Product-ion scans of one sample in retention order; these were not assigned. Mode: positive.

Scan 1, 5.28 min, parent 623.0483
351.960 / 9%, 393.970 / 18%, 413.975 / 10%, 415.974 / 14%, 455.987 / 22%, 475.994 / 25%, 477.990 / 40%, 540.005 / 100%, 541.008 / 11%, 558.017 / 39%

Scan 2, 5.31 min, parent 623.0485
331.953 / 10%, 351.960 / 7%, 393.971 / 16%, 413.978 / 13%, 415.971 / 10%, 455.989 / 20%, 475.995 / 23%, 477.989 / 34%, 540.006 / 100%, 558.017 / 37%

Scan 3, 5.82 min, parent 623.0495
331.950 / 6%, 393.971 / 23%, 413.975 / 15%, 415.976 / 7%, 455.986 / 21%, 475.993 / 23%, 477.988 / 35%, 540.006 / 100%, 541.005 / 14%, 558.017 / 31%

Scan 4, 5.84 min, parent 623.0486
331.955 / 8%, 393.969 / 26%, 413.975 / 16%, 415.972 / 11%, 455.990 / 14%, 475.993 / 19%, 477.989 / 36%, 540.006 / 100%, 541.009 / 11%, 558.016 / 32%

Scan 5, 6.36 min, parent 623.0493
331.954 / 9%, 393.971 / 18%, 413.981 / 14%, 415.976 / 12%, 455.989 / 15%, 475.992 / 20%, 477.988 / 32%, 540.007 / 100%, 541.011 / 11%, 558.014 / 33%

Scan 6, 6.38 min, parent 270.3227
102.127 / 7%, 184.205 / 12%, 186.220 / 100%, 187.224 / 10%

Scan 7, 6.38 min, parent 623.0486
331.954 / 9%, 393.969 / 15%, 413.976 / 12%, 415.972 / 12%, 455.988 / 18%, 475.992 / 14%, 477.988 / 30%, 540.006 / 100%, 541.004 / 11%, 558.013 / 31%

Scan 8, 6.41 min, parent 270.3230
102.127 / 14%, 105.072 / 6%, 184.205 / 11%, 186.222 / 100%

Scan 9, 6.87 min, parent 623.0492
331.951 / 7%, 393.968 / 14%, 413.978 / 10%, 415.975 / 13%, 455.992 / 17%, 475.994 / 17%, 477.988 / 35%, 540.006 / 100%, 541.009 / 11%, 558.016 / 29%

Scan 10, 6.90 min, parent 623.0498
331.955 / 9%, 393.972 / 17%, 413.977 / 7%, 415.971 / 17%, 455.991 / 12%, 475.995 / 19%, 477.988 / 28%, 540.007 / 100%, 541.012 / 10%, 558.017 / 32%

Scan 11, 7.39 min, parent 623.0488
331.957 / 6%, 351.957 / 8%, 393.973 / 10%, 415.972 / 11%, 455.986 / 18%, 475.993 / 19%, 477.989 / 34%, 540.006 / 100%, 541.011 / 8%, 558.018 / 27%

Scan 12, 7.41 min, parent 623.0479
331.956 / 7%, 393.967 / 13%, 413.973 / 11%, 415.969 / 8%, 455.989 / 15%, 475.996 / 18%, 477.988 / 29%, 540.007 / 100%, 541.007 / 11%, 558.017 / 31%

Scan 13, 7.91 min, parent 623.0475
393.970 / 16%, 413.976 / 15%, 415.972 / 10%, 455.988 / 15%, 475.997 / 16%, 477.990 / 30%, 478.989 / 6%, 540.006 / 100%, 541.013 / 13%, 558.017 / 34%

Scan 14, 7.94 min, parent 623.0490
331.950 / 10%, 351.957 / 11%, 393.968 / 13%, 413.979 / 13%, 415.973 / 8%, 455.987 / 8%, 475.996 / 14%, 477.987 / 32%, 540.006 / 100%, 558.015 / 28%

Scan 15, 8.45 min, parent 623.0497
333.948 / 6%, 393.969 / 16%, 413.976 / 13%, 415.975 / 15%, 455.988 / 20%, 475.992 / 15%, 477.989 / 33%, 540.006 / 100%, 541.014 / 8%, 558.018 / 36%

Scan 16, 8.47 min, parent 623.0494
331.956 / 12%, 393.969 / 17%, 413.974 / 16%, 415.976 / 22%, 455.984 / 13%, 475.995 / 16%, 477.991 / 43%, 540.005 / 100%, 541.009 / 16%, 558.015 / 26%

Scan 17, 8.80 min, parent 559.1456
181.088 / 68%, 195.094 / 81%, 211.084 / 52%, 216.923 / 100%, 226.949 / 64%, 239.123 / 67%, 252.874 / 62%, 347.266 / 59%

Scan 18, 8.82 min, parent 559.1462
90.978 / 100%, 95.086 / 41%, 123.042 / 89%, 184.893 / 67%, 197.077 / 52%, 211.094 / 44%, 216.919 / 57%, 219.032 / 40%, 253.141 / 39%

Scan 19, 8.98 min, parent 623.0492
331.956 / 10%, 393.971 / 19%, 413.977 / 9%, 415.967 / 20%, 455.987 / 17%, 475.997 / 17%, 477.989 / 36%, 540.007 / 100%, 541.012 / 9%, 558.017 / 39%

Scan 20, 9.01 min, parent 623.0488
331.953 / 9%, 351.959 / 9%, 393.969 / 19%, 413.978 / 8%, 415.972 / 13%, 455.989 / 19%, 477.991 / 34%, 540.006 / 100%, 541.013 / 14%, 558.017 / 37%

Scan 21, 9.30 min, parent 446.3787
137.056 / 100%, 181.079 / 85%, 184.888 / 79%, 209.079 / 85%, 387.197 / 89%, 391.206 / 76%, 443.351 / 82%

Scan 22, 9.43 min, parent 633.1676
123.081 / 27%, 132.992 / 26%, 179.067 / 30%, 195.099 / 32%, 209.079 / 30%, 226.953 / 100%, 237.116 / 36%, 573.488 / 23%, 630.447 / 24%, 631.290 / 22%

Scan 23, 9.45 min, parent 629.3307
123.041 / 100%, 158.960 / 45%, 179.067 / 47%, 197.076 / 54%, 216.922 / 49%, 237.107 / 51%, 311.144 / 83%, 333.130 / 49%, 356.068 / 51%, 429.082 / 44%

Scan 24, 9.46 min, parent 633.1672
123.043 / 32%, 184.889 / 36%, 200.955 / 20%, 226.949 / 100%, 237.109 / 19%, 277.138 / 19%, 279.121 / 23%, 295.147 / 23%, 631.451 / 23%, 631.485 / 31%

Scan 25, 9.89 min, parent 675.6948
97.100 / 7%, 111.116 / 4%, 226.215 / 6%, 303.306 / 16%, 321.316 / 23%, 322.318 / 7%, 338.341 / 100%, 339.344 / 35%

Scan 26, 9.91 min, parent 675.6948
83.085 / 6%, 97.100 / 6%, 111.116 / 6%, 149.132 / 6%, 303.304 / 19%, 304.305 / 8%, 321.315 / 32%, 322.319 / 9%, 338.341 / 100%, 339.344 / 25%

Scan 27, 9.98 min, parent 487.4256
80.947 / 82%, 90.976 / 100%, 123.040 / 78%, 158.963 / 67%, 178.094 / 45%, 181.084 / 50%, 184.889 / 41%, 209.080 / 52%, 216.917 / 52%, 226.951 / 69%

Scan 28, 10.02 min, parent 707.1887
123.042 / 29%, 200.952 / 100%, 209.077 / 30%, 226.950 / 55%, 281.058 / 32%, 295.150 / 50%, 301.000 / 27%, 311.147 / 32%, 327.137 / 46%, 705.532 / 33%

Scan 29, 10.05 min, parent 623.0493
123.041 / 15%, 193.081 / 11%, 216.921 / 15%, 226.952 / 22%, 455.991 / 19%, 475.987 / 14%, 477.989 / 34%, 540.005 / 100%, 558.016 / 22%, 621.438 / 11%

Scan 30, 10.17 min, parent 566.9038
123.041 / 10%, 181.084 / 13%, 226.951 / 100%, 253.109 / 8%, 267.121 / 10%, 323.145 / 8%, 362.930 / 14%, 381.187 / 9%, 509.238 / 7%, 565.324 / 19%

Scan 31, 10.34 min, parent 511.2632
80.947 / 48%, 90.976 / 44%, 123.041 / 100%, 137.057 / 49%, 184.888 / 59%, 197.078 / 49%, 209.078 / 47%, 226.950 / 46%, 237.109 / 67%, 509.255 / 48%

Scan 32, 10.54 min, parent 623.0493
158.963 / 25%, 216.920 / 29%, 226.950 / 33%, 269.939 / 17%, 351.958 / 18%, 455.988 / 22%, 475.995 / 32%, 477.992 / 75%, 540.007 / 100%, 558.018 / 32%

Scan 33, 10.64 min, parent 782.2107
104.992 / 39%, 216.921 / 61%, 218.920 / 52%, 226.950 / 100%, 307.152 / 46%, 310.931 / 68%, 311.146 / 59%, 343.227 / 42%, 367.173 / 50%, 420.879 / 48%

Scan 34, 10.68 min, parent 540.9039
181.081 / 11%, 195.101 / 12%, 200.952 / 100%, 226.952 / 12%, 239.086 / 11%, 253.142 / 11%, 295.150 / 13%, 336.927 / 32%, 539.209 / 15%, 539.270 / 24%

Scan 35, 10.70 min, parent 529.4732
90.977 / 62%, 158.963 / 100%, 193.083 / 26%, 200.953 / 29%, 209.077 / 30%, 226.951 / 37%, 239.088 / 22%, 251.127 / 32%, 281.143 / 25%, 527.443 / 60%

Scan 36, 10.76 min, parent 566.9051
90.974 / 11%, 123.044 / 9%, 158.963 / 16%, 200.957 / 10%, 226.950 / 100%, 253.105 / 13%, 295.150 / 11%, 362.926 / 18%, 565.266 / 8%, 565.325 / 17%

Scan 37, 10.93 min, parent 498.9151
90.977 / 8%, 123.041 / 17%, 158.963 / 60%, 181.084 / 9%, 184.890 / 8%, 195.098 / 13%, 226.952 / 100%, 237.108 / 9%, 497.237 / 18%, 497.270 / 12%

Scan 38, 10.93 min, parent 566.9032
90.978 / 10%, 123.042 / 7%, 137.056 / 7%, 158.962 / 19%, 226.951 / 100%, 231.062 / 5%, 293.141 / 7%, 294.940 / 5%, 362.927 / 18%, 565.327 / 10%

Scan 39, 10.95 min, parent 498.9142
90.977 / 20%, 123.039 / 8%, 158.963 / 55%, 177.089 / 11%, 226.951 / 100%, 237.110 / 8%, 309.169 / 8%, 311.147 / 8%, 349.161 / 8%, 497.232 / 20%

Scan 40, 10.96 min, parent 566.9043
90.977 / 6%, 123.041 / 7%, 158.962 / 13%, 209.080 / 6%, 221.079 / 5%, 226.951 / 100%, 267.121 / 5%, 294.940 / 7%, 362.922 / 15%, 565.306 / 8%

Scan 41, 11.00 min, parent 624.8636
158.963 / 6%, 216.922 / 6%, 226.951 / 10%, 475.991 / 4%, 477.986 / 6%, 540.006 / 14%, 558.017 / 7%, 622.028 / 100%, 623.030 / 20%

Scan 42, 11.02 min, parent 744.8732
158.964 / 32%, 200.951 / 66%, 216.922 / 40%, 226.952 / 98%, 336.928 / 100%, 404.916 / 63%, 472.901 / 61%, 540.886 / 37%, 608.876 / 34%, 741.375 / 40%

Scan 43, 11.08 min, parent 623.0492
181.083 / 20%, 216.922 / 47%, 226.953 / 25%, 331.953 / 13%, 393.971 / 16%, 455.987 / 14%, 475.994 / 17%, 477.987 / 28%, 540.005 / 100%, 558.014 / 32%

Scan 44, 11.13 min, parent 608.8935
158.964 / 20%, 200.951 / 100%, 209.077 / 12%, 216.920 / 14%, 226.951 / 23%, 235.129 / 13%, 237.110 / 16%, 253.103 / 11%, 336.929 / 24%, 351.182 / 11%

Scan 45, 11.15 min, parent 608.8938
200.952 / 100%, 218.918 / 9%, 226.950 / 27%, 279.119 / 8%, 309.165 / 10%, 336.926 / 61%, 404.908 / 26%, 472.895 / 7%, 607.301 / 8%, 607.344 / 12%

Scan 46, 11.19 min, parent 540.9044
137.054 / 9%, 195.098 / 13%, 197.083 / 9%, 200.953 / 100%, 226.953 / 13%, 253.104 / 12%, 293.139 / 11%, 336.929 / 12%, 538.255 / 9%, 539.280 / 20%

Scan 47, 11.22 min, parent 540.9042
123.038 / 12%, 200.952 / 100%, 216.920 / 9%, 226.951 / 9%, 251.126 / 11%, 267.119 / 11%, 295.114 / 8%, 295.153 / 10%, 336.927 / 25%, 539.275 / 15%

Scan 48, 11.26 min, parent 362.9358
90.976 / 100%, 123.040 / 6%, 158.963 / 58%, 179.064 / 5%, 226.950 / 23%, 305.136 / 6%, 307.154 / 11%, 319.150 / 5%, 361.177 / 6%, 361.236 / 5%

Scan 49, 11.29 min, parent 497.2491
83.061 / 10%, 90.977 / 72%, 123.041 / 20%, 138.061 / 10%, 158.965 / 100%, 181.081 / 14%, 226.951 / 37%, 237.108 / 25%, 318.789 / 11%, 323.145 / 13%

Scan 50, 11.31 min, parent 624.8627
90.976 / 5%, 158.963 / 6%, 216.921 / 8%, 226.951 / 13%, 540.014 / 12%, 558.017 / 4%, 622.028 / 100%, 623.034 / 21%

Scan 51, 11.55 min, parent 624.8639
158.965 / 5%, 216.923 / 10%, 226.953 / 9%, 540.006 / 11%, 622.028 / 100%, 623.028 / 19%

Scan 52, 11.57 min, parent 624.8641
200.954 / 4%, 216.921 / 8%, 226.951 / 14%, 477.990 / 5%, 540.006 / 7%, 622.027 / 100%, 623.029 / 16%

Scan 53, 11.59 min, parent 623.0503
123.040 / 24%, 158.964 / 24%, 216.925 / 25%, 226.950 / 78%, 237.107 / 20%, 455.988 / 16%, 475.999 / 28%, 477.992 / 26%, 540.007 / 100%, 558.025 / 36%

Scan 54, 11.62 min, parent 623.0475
158.965 / 32%, 216.922 / 29%, 218.918 / 19%, 226.950 / 66%, 393.966 / 18%, 455.987 / 18%, 475.991 / 18%, 477.997 / 22%, 540.008 / 100%, 558.019 / 37%

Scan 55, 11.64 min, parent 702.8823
123.042 / 15%, 158.963 / 23%, 200.951 / 17%, 221.113 / 7%, 226.951 / 100%, 253.141 / 7%, 294.935 / 9%, 311.146 / 9%, 349.160 / 6%, 362.922 / 7%

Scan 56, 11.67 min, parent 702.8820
90.977 / 6%, 158.965 / 9%, 193.083 / 6%, 200.950 / 10%, 226.951 / 100%, 267.120 / 7%, 294.941 / 14%, 362.928 / 18%, 365.193 / 7%, 430.914 / 11%

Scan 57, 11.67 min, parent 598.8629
123.041 / 19%, 200.952 / 61%, 216.922 / 15%, 226.952 / 100%, 237.108 / 12%, 295.151 / 12%, 326.900 / 22%, 336.927 / 26%, 394.883 / 20%, 597.313 / 27%

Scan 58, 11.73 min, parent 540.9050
123.040 / 19%, 137.056 / 10%, 200.951 / 100%, 201.956 / 9%, 223.090 / 10%, 237.111 / 17%, 251.127 / 9%, 336.925 / 35%, 351.176 / 9%, 539.281 / 16%

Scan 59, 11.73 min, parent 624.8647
158.968 / 4%, 216.923 / 6%, 226.951 / 10%, 477.985 / 5%, 540.003 / 12%, 558.014 / 4%, 622.030 / 100%, 623.033 / 17%

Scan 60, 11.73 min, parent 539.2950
123.043 / 21%, 158.961 / 12%, 179.066 / 16%, 181.080 / 12%, 200.952 / 100%, 209.080 / 15%, 226.952 / 16%, 237.110 / 16%, 309.165 / 13%, 537.246 / 15%

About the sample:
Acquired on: maXis
Run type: blank
Study: IBD 200 Human Fecal and Serum Samples 020520
